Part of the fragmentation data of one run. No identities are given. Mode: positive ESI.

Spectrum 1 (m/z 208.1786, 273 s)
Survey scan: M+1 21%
mass <- c(57.0340, 62.9795, 84.9977, 106.9736, 113.0042, 118.0660, 134.0417, 146.0704, 147.0658, 148.1175, 156.9724, 192.1472, 193.1518, 208.1757)
y <- c(10, 10, 10, 10, 10, 10, 10, 10, 10, 10, 10, 21, 26, 100)

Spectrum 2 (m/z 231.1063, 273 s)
mass <- c(54.9863, 56.0544, 56.9651, 65.9321, 66.8861, 71.9554, 77.0199, 84.0468, 98.9774, 99.9839, 130.0529, 154.0248, 208.1777, 213.9968)
y <- c(17, 17, 33, 17, 17, 17, 17, 83, 100, 33, 83, 33, 33, 33)

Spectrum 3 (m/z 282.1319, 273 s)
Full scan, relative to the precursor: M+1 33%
mass <- c(98.9746, 136.0652, 149.8569, 150.0824, 241.0009)
y <- c(61, 9, 6, 100, 36)

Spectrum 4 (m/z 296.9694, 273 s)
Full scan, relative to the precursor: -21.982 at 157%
mass <- c(58.0618, 72.0795, 80.8807, 81.0324, 98.9788, 101.0533, 110.9105, 120.0933, 136.0455, 150.0806, 154.9383, 172.9494, 196.9477, 214.9621)
y <- c(6, 6, 6, 6, 24, 6, 6, 6, 6, 12, 12, 12, 42, 100)

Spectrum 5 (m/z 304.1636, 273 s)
mass <- c(49.9637, 74.0616, 90.0393, 92.9699, 98.9816, 110.9757, 111.1149, 112.9176, 116.9037, 117.9072, 130.9343, 144.9008, 152.9262, 218.9531)
y <- c(25, 100, 25, 25, 25, 25, 25, 25, 25, 25, 50, 25, 25, 50)

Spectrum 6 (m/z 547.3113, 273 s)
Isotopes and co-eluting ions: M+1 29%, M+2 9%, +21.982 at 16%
mass <- c(46.0052, 144.9803, 146.8954, 166.0880, 175.9919, 184.0791, 205.8403, 206.7648, 283.1876, 311.1817, 354.2379, 363.8134, 382.2286, 404.0563)
y <- c(33, 17, 17, 17, 17, 17, 33, 33, 100, 66, 50, 33, 33, 33)

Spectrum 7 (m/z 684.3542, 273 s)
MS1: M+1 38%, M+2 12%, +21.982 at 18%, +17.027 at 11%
mass <- c(86.0974, 120.0841, 148.0679, 221.0898, 259.1190, 261.1659, 277.1305, 295.1384, 355.0822, 362.2176, 390.2187, 408.2282, 429.1091, 537.2883)
y <- c(14, 11, 6, 8, 20, 11, 42, 40, 11, 41, 100, 8, 14, 17)

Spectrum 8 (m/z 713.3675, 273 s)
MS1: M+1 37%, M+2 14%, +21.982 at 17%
mass <- c(259.1213, 277.1305, 286.1539, 295.1457, 328.1637, 332.1678, 390.2187, 429.2110, 447.2296, 486.2389, 530.2653, 548.2862, 677.3376, 695.3672)
y <- c(16, 24, 16, 16, 32, 16, 32, 100, 24, 24, 86, 24, 68, 32)

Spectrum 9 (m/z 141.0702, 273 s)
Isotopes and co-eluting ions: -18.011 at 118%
mass <- c(54.0370, 81.0464, 82.0566, 95.0644, 123.0609)
y <- c(4, 100, 7, 21, 12)

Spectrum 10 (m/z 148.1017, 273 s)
mass <- c(44.9797, 46.9943, 54.0349, 54.9895, 56.0492, 58.0672, 60.0805, 62.9317, 74.0073, 81.0502, 88.0264, 95.0616, 98.9789, 120.0119)
y <- c(4, 17, 9, 4, 4, 21, 4, 4, 100, 9, 17, 9, 9, 9)

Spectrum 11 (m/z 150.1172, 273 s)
mass <- c(56.0503, 61.0122, 74.0242, 87.0285)
y <- c(75, 100, 6, 5)

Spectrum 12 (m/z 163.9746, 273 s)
mass <- c(40.9884, 44.0505, 56.0503, 56.9651, 61.0122, 63.9301, 67.0288, 70.0631, 74.0254, 75.0276, 87.0285, 119.0623, 146.9501, 163.9741)
y <- c(6, 12, 41, 100, 60, 12, 6, 6, 12, 6, 12, 18, 12, 12)

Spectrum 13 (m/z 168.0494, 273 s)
mass <- c(41.0073, 43.0286, 44.0495, 59.0534, 67.0564, 69.0493, 87.0809, 94.0695, 103.0581, 108.0156, 120.0842, 121.0858, 122.0915, 126.0267)
y <- c(19, 39, 39, 29, 29, 19, 29, 39, 39, 29, 61, 29, 100, 39)

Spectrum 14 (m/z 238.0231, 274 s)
mass <- c(47.9140, 56.9694, 59.0501, 61.0144, 70.9588, 76.0646, 81.9981, 89.0354, 97.9915, 107.0654, 120.0842, 125.0048, 125.9935, 147.0744)
y <- c(33, 33, 67, 33, 33, 33, 33, 67, 100, 67, 67, 67, 67, 67)

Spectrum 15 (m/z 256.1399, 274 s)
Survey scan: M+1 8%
mass <- c(44.0486, 45.0353, 54.9791, 84.0881, 86.1014, 98.9789, 154.9385, 169.0901, 170.0546, 172.9496, 196.9519, 214.9603, 215.1107, 218.9596)
y <- c(37, 37, 18, 37, 37, 100, 92, 37, 37, 37, 74, 92, 37, 37)

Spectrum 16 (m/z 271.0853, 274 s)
mass <- c(56.9662, 98.9761, 124.0450, 153.0289, 170.0527, 230.0774)
y <- c(5, 100, 5, 9, 18, 4)

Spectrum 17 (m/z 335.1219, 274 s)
mass <- c(45.0476, 56.9683, 67.9814, 72.9652, 82.9835, 86.0975, 98.9789, 147.0216, 170.0527, 176.0480, 186.0293, 190.0299, 204.0358, 289.1074)
y <- c(10, 10, 19, 10, 10, 10, 100, 19, 39, 29, 19, 19, 73, 29)

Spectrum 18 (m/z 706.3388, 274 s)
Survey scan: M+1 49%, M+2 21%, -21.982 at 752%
mass <- c(92.9781, 174.0603, 178.0095, 190.0222, 190.1946, 204.0439, 209.8481, 284.1300, 335.1228, 413.3329, 511.8685, 530.2302, 574.6054, 706.3323)
y <- c(15, 7, 7, 7, 7, 15, 7, 7, 7, 7, 7, 7, 7, 100)

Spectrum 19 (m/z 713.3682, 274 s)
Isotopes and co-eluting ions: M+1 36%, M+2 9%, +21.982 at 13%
mass <- c(227.1069, 328.1616, 368.1937, 383.1940, 411.2099, 429.2144, 447.2182, 512.2565, 530.2723, 548.2737, 555.9612, 677.3457, 695.3531, 706.3099)
y <- c(14, 36, 14, 14, 21, 100, 21, 14, 61, 14, 14, 35, 29, 21)

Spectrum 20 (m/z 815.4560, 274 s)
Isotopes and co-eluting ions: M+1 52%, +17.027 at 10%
mass <- c(51.0755, 92.8900, 161.0253, 220.2300, 245.0235, 277.1308, 295.1387, 362.2180, 390.2191, 429.2056, 537.2889, 666.3593, 684.3644, 713.4579)
y <- c(6, 6, 6, 6, 6, 12, 18, 29, 100, 12, 50, 12, 18, 12)

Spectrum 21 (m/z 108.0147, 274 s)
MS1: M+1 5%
mass <- c(40.0286, 42.0387, 44.0514, 45.9491, 47.9802, 49.9687, 50.9420, 54.0369, 62.9718, 65.0383, 76.9509, 80.0537, 81.0477, 102.9725)
y <- c(29, 29, 33, 29, 29, 29, 29, 67, 29, 29, 33, 33, 100, 33)

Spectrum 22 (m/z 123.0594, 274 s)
mass <- c(41.0289, 42.0342, 53.0426, 78.0334, 80.0512, 81.0477, 123.0609)
y <- c(10, 73, 10, 32, 100, 13, 20)

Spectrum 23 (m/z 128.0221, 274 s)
mass <- c(42.0342, 44.0505, 66.9701, 82.0643, 110.0082)
y <- c(5, 100, 5, 5, 5)

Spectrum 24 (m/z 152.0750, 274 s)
mass <- c(56.0503, 61.0089, 63.0075, 74.0254, 84.0456, 89.0261, 107.0755, 134.0630)
y <- c(100, 12, 76, 8, 8, 8, 16, 12)

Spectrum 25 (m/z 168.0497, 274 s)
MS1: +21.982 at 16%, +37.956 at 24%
mass <- c(43.0304, 44.0514, 45.0353, 59.0490, 60.9584, 69.0457, 78.0421, 81.0616, 87.0809, 103.0552, 120.0812, 122.0884, 126.0298, 150.0584)
y <- c(45, 45, 30, 60, 30, 30, 30, 30, 45, 45, 60, 60, 100, 60)

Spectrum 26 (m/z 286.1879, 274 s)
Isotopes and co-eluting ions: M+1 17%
mass <- c(70.0666, 119.0745, 127.0907, 154.9402, 156.0776, 169.1358, 204.0439, 240.1140)
y <- c(100, 5, 5, 5, 5, 6, 5, 5)

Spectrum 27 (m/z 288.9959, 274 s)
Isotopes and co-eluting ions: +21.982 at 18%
mass <- c(163.9741, 181.9859)
y <- c(100, 5)

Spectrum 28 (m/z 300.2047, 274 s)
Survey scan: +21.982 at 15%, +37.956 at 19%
mass <- c(58.0650, 69.0714, 70.0678, 85.9893, 86.0975, 93.9781, 98.9775, 100.0121, 141.1062, 154.9350, 163.9741, 196.9460, 214.9623, 288.9974)
y <- c(6, 12, 100, 6, 6, 12, 25, 12, 31, 12, 55, 12, 19, 19)

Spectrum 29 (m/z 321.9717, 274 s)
mass <- c(56.9651, 70.0655, 76.0242, 85.0199, 86.0988, 88.9518, 97.9233, 98.9775, 163.9777, 176.0349, 177.9982, 214.9623, 234.9353, 321.9689)
y <- c(9, 9, 9, 9, 17, 9, 9, 26, 62, 17, 17, 100, 17, 17)

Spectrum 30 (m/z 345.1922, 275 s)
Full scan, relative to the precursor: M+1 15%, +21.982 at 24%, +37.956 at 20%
mass <- c(44.0533, 62.0651, 98.9314, 114.0586, 115.0890, 126.0251, 133.1095, 143.0881, 146.1012, 163.9723, 185.1046, 214.0999, 214.9706, 268.8853)
y <- c(100, 50, 50, 50, 50, 50, 50, 100, 100, 100, 100, 100, 100, 100)

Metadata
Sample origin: Homo sapiens
Mass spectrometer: ABI Sciex 6600 TripleTOF
Study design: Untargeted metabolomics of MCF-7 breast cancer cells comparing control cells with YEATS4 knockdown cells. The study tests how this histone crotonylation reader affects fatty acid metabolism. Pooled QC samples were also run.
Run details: strain: MCF-7; genotype: YEATS9 knockdown; material: breast cancer cells; chromatography: Reversed phase; ACQUITY UPLC BEH Amide (100 x 2.1mm,1.7um); sample source: MCF-7 cell
Project: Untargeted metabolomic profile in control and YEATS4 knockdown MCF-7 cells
